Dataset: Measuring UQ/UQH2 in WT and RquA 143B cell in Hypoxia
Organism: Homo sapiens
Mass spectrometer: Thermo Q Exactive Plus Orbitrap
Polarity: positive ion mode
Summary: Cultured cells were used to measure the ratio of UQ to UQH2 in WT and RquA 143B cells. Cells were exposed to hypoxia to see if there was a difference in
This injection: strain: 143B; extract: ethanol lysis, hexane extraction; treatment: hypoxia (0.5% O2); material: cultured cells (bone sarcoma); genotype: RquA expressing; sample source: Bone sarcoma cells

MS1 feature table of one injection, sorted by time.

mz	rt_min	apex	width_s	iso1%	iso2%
878.514	9.85	8.7e4	10	-	-
729.599	9.85	5.2e4	1	-	-
876.497	9.86	6.4e4	7	-	-
858.426	9.86	4.9e4	3	57	-
874.472	9.86	4.3e4	6	-	-
892.678	9.86	3.7e4	1	-	-
702.543	9.86	4.9e4	1	-	-
631.549	9.86	4.4e4	6	-	-
805.598	9.87	6.2e4	6	-	-
892.692	9.88	3.7e4	2	-	-
750.644	9.88	6.4e4	3	-	-
795.480	9.88	4.5e4	4	-	-
853.481	9.88	3.8e4	4	-	-
664.455	9.89	4.0e4	2	-	-
729.579	9.90	4.4e4	5	-	-
839.659	9.90	3.6e4	2	-	-
888.526	9.90	3.7e4	2	-	-
764.501	9.91	1.6e5	3	-	-
840.644	9.91	5.8e4	1	-	-
904.577	9.91	3.7e4	1	-	-
839.666	9.92	4.1e4	2	-	-
840.576	9.93	4.2e4	1	-	-
868.694	9.93	3.9e4	1	-	-
702.539	9.94	4.2e4	3	-	-
724.421	9.94	3.7e4	1	-	-
843.704	9.94	6.6e4	1	-	-
729.601	9.95	3.9e4	1	-	-
843.690	9.95	6.7e4	6	-	-
728.527	9.96	6.9e4	1	-	-
892.692	9.96	3.7e4	2	60	-
664.455	9.96	4.1e4	2	-	-
876.507	9.97	3.7e4	2	-	-
868.683	9.97	3.9e4	2	-	-
